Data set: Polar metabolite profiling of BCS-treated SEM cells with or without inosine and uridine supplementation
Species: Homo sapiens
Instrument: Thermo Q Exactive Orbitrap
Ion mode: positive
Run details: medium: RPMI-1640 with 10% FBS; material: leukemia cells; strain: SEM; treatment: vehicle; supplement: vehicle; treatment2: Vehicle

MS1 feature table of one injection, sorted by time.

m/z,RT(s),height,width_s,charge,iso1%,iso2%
807.516,291,1.7e5,23,2,71,-
567.063,291,1.6e5,8,-,-,-
675.438,291,1.3e5,14,2,85,-
381.170,291,1.2e5,16,-,-,-
730.537,291,1.2e5,25,-,-,-
174.076,291,1.2e5,20,-,-,-
750.540,291,1.1e5,21,-,-,-
179.064,291,1.1e5,112,-,-,-
203.062,291,1.0e5,79,-,-,-
851.541,291,1.0e5,14,-,-,-
368.264,291,1.0e5,22,-,-,-
305.268,291,9.9e4,12,-,-,-
141.123,291,9.0e4,22,-,-,-
470.068,292,3.6e5,9,-,-,-
118.089,292,3.1e5,9,-,-,-
351.010,292,2.4e5,46,-,-,-
123.092,292,2.2e5,15,-,-,-
763.491,292,2.1e5,10,2,77,-
477.950,292,1.5e5,22,-,-,-
556.105,292,1.4e5,8,-,-,-
718.537,292,1.4e5,45,-,-,-
184.006,292,1.4e5,7,-,-,-
123.080,292,1.3e5,58,-,-,-
87.623,292,1.3e5,62,-,-,-
376.259,292,1.3e5,17,-,-,-
242.175,292,1.3e5,55,-,-,-
653.426,292,1.3e5,6,-,-,-
769.590,292,1.2e5,31,-,-,-
824.483,292,1.1e5,14,-,-,-
449.970,292,1.1e5,8,-,-,-
371.315,292,1.0e5,70,-,-,-
84.620,292,9.7e4,62,-,-,-
770.603,292,9.5e4,64,-,-,-
621.439,292,9.4e4,9,-,-,-
240.152,292,9.1e4,13,-,-,-
86.098,292,8.7e4,7,-,-,-
227.103,292,7.9e4,8,-,-,-
255.043,293,5.0e5,3,-,-,-
168.011,293,3.5e5,59,-,-,-
474.009,293,3.3e5,13,-,-,-
114.066,293,2.7e5,35,-,-,-
367.005,293,2.3e5,59,-,-,-
289.072,293,2.1e5,20,-,-,-
246.069,293,1.9e5,17,-,-,-
766.534,293,1.8e5,23,-,-,-
198.149,293,1.8e5,42,-,-,-
741.478,293,1.8e5,22,2,100,-
131.081,293,1.4e5,30,-,-,-
154.050,293,1.1e5,15,-,-,-
792.553,293,9.4e4,7,-,-,-
484.254,293,8.9e4,12,-,-,-
267.084,293,7.5e4,14,-,-,-
350.157,293,7.3e4,10,-,-,-
672.408,294,3.6e5,20,1,49,-
393.285,294,2.5e5,16,-,-,-
84.509,294,2.2e5,17,-,-,-
422.337,294,1.5e5,169,-,-,-
87.399,294,1.4e5,13,-,-,-
398.011,294,1.2e5,46,-,-,-
796.583,294,9.5e4,13,-,-,-
537.192,294,9.5e4,55,-,-,-
277.199,294,9.0e4,47,-,-,-
466.907,294,8.8e4,20,-,-,-
694.420,295,3.4e5,18,1,44,-
117.085,295,3.0e5,31,-,-,-
606.369,295,2.9e5,18,2,64,-
738.447,295,2.3e5,21,2,63,-
562.343,295,2.1e5,16,-,-,-
707.540,295,1.3e5,33,-,-,-
147.092,295,1.2e5,35,-,-,-
782.471,295,1.1e5,23,-,-,-
705.582,295,1.1e5,45,-,-,-
780.587,295,8.9e4,35,-,-,-
239.149,296,7.4e5,168,-,-,-
134.035,296,3.8e5,20,-,-,-
628.382,296,3.7e5,20,2,58,-
648.380,296,3.1e5,22,-,-,-
813.619,296,3.0e5,55,-,-,-
584.356,296,2.5e5,18,2,59,-
744.589,296,1.7e5,42,-,-,-
407.000,296,1.6e5,13,-,-,-
119.085,296,1.5e5,9,-,-,-
724.526,296,1.4e5,21,-,-,-
540.331,296,1.4e5,26,-,-,-
216.196,296,1.1e5,47,-,-,-
421.259,296,1.1e5,10,-,-,-
328.109,296,1.1e5,22,-,-,-
72.050,296,1.1e5,40,-,-,-
818.929,296,9.3e4,17,-,-,-
199.144,296,8.8e4,21,-,-,-
833.588,296,8.3e4,12,-,-,-
364.989,298,6.0e5,59,1,20,-
716.434,298,2.6e5,25,2,83,-
156.065,298,2.0e5,9,-,-,-
164.092,298,1.8e5,25,-,-,-
760.460,298,1.8e5,12,2,79,-
216.087,298,1.7e5,28,-,-,-
780.457,298,1.6e5,21,-,-,-
798.633,298,1.5e5,21,-,-,-
215.131,298,1.2e5,18,-,-,-
151.057,298,1.1e5,9,-,-,-
800.614,298,1.1e5,52,-,-,-
704.577,299,4.1e5,44,-,-,-
650.395,299,3.8e5,18,2,77,-
157.071,299,2.5e5,17,-,-,-
694.922,299,2.4e5,17,-,-,-
146.060,299,1.9e5,22,-,-,-
90.547,299,1.4e5,7,-,-,-
795.607,299,1.3e5,63,-,-,-
251.046,299,1.2e5,66,-,-,-
775.638,299,1.2e5,72,-,-,-
202.180,299,1.1e5,84,-,-,-
548.504,299,1.1e5,45,-,-,-
696.436,299,9.7e4,15,-,-,-
259.020,299,9.4e4,12,-,-,-
139.049,299,9.0e4,17,-,-,-
814.686,299,8.8e4,30,-,-,-
190.071,299,8.4e4,30,-,-,-
202.107,299,8.2e4,10,-,-,-
135.027,300,3.6e5,18,-,-,-
604.353,300,3.1e5,22,1,35,-
672.910,300,2.1e5,18,-,-,-
155.075,300,1.7e5,21,-,-,-
533.101,300,1.2e5,16,-,-,-
806.568,300,1.2e5,36,-,-,-
203.175,300,1.1e5,21,-,-,-
294.116,300,9.8e4,31,-,-,-
709.491,300,8.0e4,6,-,-,-
167.081,300,6.7e4,10,-,-,-
107.065,301,2.0e5,18,-,-,-
564.358,301,2.0e5,23,-,-,-
118.065,301,1.6e5,43,-,-,-
608.385,301,1.4e5,38,-,-,-
150.065,301,1.2e5,5,-,-,-
562.845,301,1.1e5,17,-,-,-
198.104,301,1.1e5,23,-,-,-
158.190,301,1.1e5,31,-,-,-
335.105,301,1.0e5,13,-,-,-
112.039,301,9.7e4,20,-,-,-
649.383,301,9.4e4,15,-,-,-
137.045,302,4.1e5,23,-,-,-
156.067,302,1.9e5,16,-,-,-
270.315,302,1.8e5,50,-,-,-
350.326,302,1.4e5,32,-,-,-
158.076,302,1.4e5,15,-,-,-
693.408,302,1.2e5,15,-,-,-
502.244,302,1.2e5,81,-,-,-
652.410,302,1.1e5,33,-,-,-
172.067,302,1.1e5,17,-,-,-
748.576,302,1.1e5,47,-,-,-
754.569,302,1.1e5,57,-,-,-
577.414,302,9.8e4,73,-,-,-
370.331,302,9.6e4,44,-,-,-
241.170,302,9.5e4,10,-,-,-
151.058,302,8.9e4,14,-,-,-
236.149,302,7.0e4,16,-,-,-
156.020,302,6.7e4,9,-,-,-
140.044,303,4.4e5,18,-,-,-
516.301,303,2.0e5,23,-,-,-
835.603,303,1.3e5,55,-,-,-
159.092,303,1.2e5,27,-,-,-
297.134,303,1.1e5,90,-,-,-
816.643,303,1.1e5,61,-,-,-
382.999,303,8.2e4,7,-,-,-
170.117,305,2.6e5,62,-,-,-
476.306,305,1.9e5,32,-,-,-
138.054,305,1.7e5,20,-,-,-
160.043,305,9.0e4,8,-,-,-
368.315,305,8.8e4,14,-,-,-
260.185,305,8.6e4,14,-,-,-
173.132,305,7.6e4,12,-,-,-
87.399,306,1.3e5,8,-,-,-
461.206,306,9.1e4,16,-,-,-
350.157,306,8.5e4,42,-,-,-
175.148,306,8.5e4,74,-,-,-
237.169,306,7.7e4,42,-,-,-
174.112,306,6.9e4,8,-,-,-
167.034,306,6.7e4,8,-,-,-
192.138,307,2.2e5,45,-,-,-
127.073,307,2.2e5,18,-,-,-
84.508,307,1.9e5,8,-,-,-
472.275,307,1.4e5,40,-,-,-
90.547,307,1.4e5,9,-,-,-
144.081,307,1.3e5,24,-,-,-
240.152,307,1.2e5,43,-,-,-
815.464,307,1.1e5,38,-,-,-
353.324,307,9.6e4,65,-,-,-
319.065,307,8.4e4,13,-,-,-
362.157,307,8.2e4,25,-,-,-
394.352,308,1.8e5,163,-,-,-
414.230,308,1.6e5,10,-,-,-
681.482,308,9.7e4,69,-,-,-
156.124,308,8.9e4,6,-,-,-
203.139,309,6.6e5,24,1,14,-
136.039,309,1.2e5,106,-,-,-
350.002,309,9.6e4,30,-,-,-
393.288,309,8.1e4,5,-,-,-
180.175,309,7.6e4,17,-,-,-
283.190,309,7.1e4,17,-,-,-
101.071,310,1.4e5,23,-,-,-
87.399,310,1.3e5,8,-,-,-
184.006,310,9.7e4,36,-,-,-
413.968,311,1.6e5,25,-,-,-
512.415,311,8.4e4,14,-,-,-
178.159,311,7.9e4,13,-,-,-
204.087,313,5.1e5,57,-,-,-
221.113,313,4.7e5,6,-,-,-
526.432,313,1.7e5,43,-,-,-
138.055,313,1.3e5,54,-,-,-
269.211,313,9.3e4,52,-,-,-
839.632,313,8.8e4,14,-,-,-
382.999,313,8.7e4,13,-,-,-
291.252,313,7.5e4,8,-,-,-
155.081,313,6.3e4,6,-,-,-
428.384,313,5.7e4,9,-,-,-
130.061,314,1.4e5,62,-,-,-
380.984,314,1.2e5,49,-,-,-
112.087,314,1.2e5,30,-,-,-
368.264,314,9.9e4,67,-,-,-
346.978,314,9.9e4,20,-,-,-
290.058,314,8.5e4,13,-,-,-
126.055,314,7.7e4,35,-,-,-
130.154,314,7.1e4,14,-,-,-
274.274,314,6.2e4,13,-,-,-
119.085,315,1.4e5,37,-,-,-
217.071,315,1.4e5,13,-,-,-
381.170,315,9.7e4,55,-,-,-
140.082,315,9.3e4,27,-,-,-
533.388,315,9.1e4,70,-,-,-
181.159,315,7.6e4,13,-,-,-
333.300,315,7.3e4,14,-,-,-
380.964,315,7.0e4,9,-,-,-
134.081,316,2.1e5,24,-,-,-
328.109,316,1.2e5,57,-,-,-
147.080,316,1.1e5,80,-,-,-
113.023,316,1.1e5,30,-,-,-
419.113,316,1.0e5,47,-,-,-
72.050,316,9.5e4,52,-,-,-
413.786,316,7.5e4,22,-,-,-
413.960,316,7.2e4,9,-,-,-
72.044,317,2.6e5,46,-,-,-
533.101,317,1.1e5,15,-,-,-
354.248,317,7.9e4,9,-,-,-
256.175,318,1.7e5,119,-,-,-
144.138,318,1.6e5,55,-,-,-
337.031,318,1.5e5,50,-,-,-
417.997,318,1.1e5,38,-,-,-
185.092,320,8.1e5,15,-,-,-
305.102,320,1.3e5,16,-,-,-
798.633,320,1.1e5,38,-,-,-
348.994,320,9.3e4,17,-,-,-
294.115,320,9.2e4,22,-,-,-
152.071,320,6.9e4,7,-,-,-
168.065,321,7.5e4,12,-,-,-
271.095,321,7.1e4,14,-,-,-
174.112,321,5.8e4,9,-,-,-
144.175,322,1.3e5,40,-,-,-
171.076,322,8.4e4,5,-,-,-
404.308,322,6.7e4,9,-,-,-
129.102,323,4.1e5,31,-,-,-
138.076,323,3.2e5,31,-,-,-
141.066,323,2.8e5,20,-,-,-
255.043,323,2.0e5,6,-,-,-
159.076,323,1.9e5,21,-,-,-
139.050,323,9.2e4,30,-,-,-
678.015,323,7.4e4,5,-,-,-
477.950,323,7.1e4,14,-,-,-
267.195,323,6.2e4,12,-,-,-
830.456,323,5.5e4,9,-,-,-
516.038,324,5.5e5,38,-,-,-
306.098,324,4.7e5,17,-,-,-
84.044,324,4.7e5,37,-,-,-
143.081,324,4.1e5,28,-,-,-
148.097,324,3.5e5,28,-,-,-
237.196,324,2.8e5,68,-,-,-
288.088,324,1.4e5,16,-,-,-
160.060,324,1.1e5,35,-,-,-
87.399,324,1.0e5,32,-,-,-
153.091,324,8.0e4,10,-,-,-
180.175,324,6.9e4,7,-,-,-
413.994,326,3.4e5,10,-,-,-
158.118,326,1.7e5,27,-,-,-
368.424,326,8.9e4,49,-,-,-
120.061,326,7.7e4,23,-,-,-
228.232,326,7.6e4,23,-,-,-
126.101,326,7.0e4,9,-,-,-
190.071,326,6.6e4,8,-,-,-
130.086,328,2.7e5,28,-,-,-
125.071,328,1.1e5,72,-,-,-
447.346,328,8.1e4,25,-,-,-
548.010,329,2.0e5,29,-,-,-
484.254,329,7.3e4,40,-,-,-
90.055,330,3.1e5,27,-,-,-
232.081,330,2.2e5,42,-,-,-
155.154,330,1.0e5,21,-,-,-
120.070,330,7.4e4,23,-,-,-
448.232,330,7.2e4,29,-,-,-
333.299,330,7.0e4,13,-,-,-
155.107,330,6.8e4,17,-,-,-
476.306,330,6.1e4,7,-,-,-
517.041,331,1.4e5,30,-,-,-
174.076,331,9.3e4,36,-,-,-
85.028,331,8.4e4,31,-,-,-
203.055,331,6.4e4,16,-,-,-
280.100,331,5.7e4,10,-,-,-
459.988,331,5.5e4,8,-,-,-
320.078,332,2.1e5,39,-,-,-
119.081,332,1.4e5,38,-,-,-
102.058,332,1.2e5,24,-,-,-
814.687,332,6.0e4,10,-,-,-
233.065,333,1.2e5,29,-,-,-
420.319,333,1.2e5,32,-,-,-
102.051,333,8.6e4,23,-,-,-
260.076,333,8.2e4,19,-,-,-
154.050,333,7.6e4,43,-,-,-
142.123,335,1.3e5,61,-,-,-
246.069,335,6.3e4,6,-,-,-
362.157,335,6.0e4,28,-,-,-
378.169,335,5.5e4,7,-,-,-
210.061,336,4.1e5,24,-,-,-
201.087,336,2.4e5,13,-,-,-
122.081,336,7.8e4,38,-,-,-
152.057,337,2.6e5,14,-,-,-
199.144,337,8.6e4,46,-,-,-
172.116,337,7.6e4,45,-,-,-
354.248,337,6.6e4,14,-,-,-
254.211,337,6.3e4,15,-,-,-
420.968,338,1.1e5,10,-,-,-
164.055,338,1.1e5,19,-,-,-
235.100,338,1.0e5,14,-,-,-
275.074,338,1.0e5,17,-,-,-
294.115,338,8.7e4,16,-,-,-
267.195,338,6.1e4,10,-,-,-
319.065,338,5.9e4,20,-,-,-
118.090,339,7.3e4,14,-,-,-
458.307,339,6.8e4,7,-,-,-
182.190,340,3.6e5,24,-,-,-
146.045,340,2.8e5,19,-,-,-
338.088,340,9.9e4,14,-,-,-
211.180,340,9.1e4,36,-,-,-
428.384,340,8.9e4,39,-,-,-
194.085,340,5.7e4,12,-,-,-
221.113,342,5.6e5,5,-,-,-
410.073,342,5.4e5,8,-,-,-
241.154,342,5.3e5,25,1,15,-
276.071,342,4.5e5,6,-,-,-
294.081,342,4.4e5,7,-,-,-
383.093,342,3.5e5,9,-,-,-
275.087,342,3.5e5,6,-,-,-
123.097,342,3.0e5,18,-,-,-
366.066,342,2.7e5,8,-,-,-
156.029,342,2.3e5,20,-,-,-
215.066,342,1.9e5,10,-,-,-
384.077,342,1.9e5,9,-,-,-
426.033,342,1.5e5,6,-,-,-
444.044,342,1.4e5,9,-,-,-
240.050,342,1.4e5,12,-,-,-
409.077,342,1.2e5,9,-,-,-
258.061,342,1.1e5,9,-,-,-
166.071,342,1.0e5,43,-,-,-
280.162,342,9.8e4,62,-,-,-
123.055,342,9.1e4,42,-,-,-
232.043,342,8.7e4,15,-,-,-
273.071,342,8.1e4,19,-,-,-
153.066,342,6.6e4,7,-,-,-
156.102,343,3.7e5,25,-,-,-
134.118,343,1.4e5,20,-,-,-
520.072,343,1.0e5,13,-,-,-
118.082,343,7.4e4,12,-,-,-
120.090,343,7.3e4,14,-,-,-
168.065,343,5.9e4,15,-,-,-
428.083,344,5.5e5,7,-,-,-
576.410,344,3.5e5,126,-,-,-
532.384,344,2.7e5,186,-,-,-
488.358,344,2.6e5,198,1,30,-
461.207,344,1.1e5,44,-,-,-
614.483,344,1.1e5,76,-,-,-
514.059,344,1.0e5,20,-,-,-
512.416,344,9.8e4,45,-,-,-
152.047,344,9.5e4,51,-,-,-
175.043,344,9.2e4,15,-,-,-
123.103,344,8.6e4,8,-,-,-
370.279,344,8.1e4,35,-,-,-
138.091,344,7.2e4,17,-,-,-
556.441,344,6.5e4,9,-,-,-
119.085,345,1.4e5,10,-,-,-
188.128,345,1.2e5,57,-,-,-
305.268,345,1.1e5,67,-,-,-
403.118,345,9.0e4,15,-,-,-
256.227,345,6.1e4,15,-,-,-
173.165,346,2.8e5,13,-,-,-
696.950,346,8.1e4,12,-,-,-
90.659,346,7.1e4,28,-,-,-
171.185,346,6.9e4,8,-,-,-
691.995,347,1.4e5,36,-,-,-
116.082,347,1.2e5,18,-,-,-
203.175,347,9.4e4,6,-,-,-
200.184,347,9.2e4,64,-,-,-
546.031,347,8.9e4,8,-,-,-
393.290,347,8.4e4,21,-,-,-
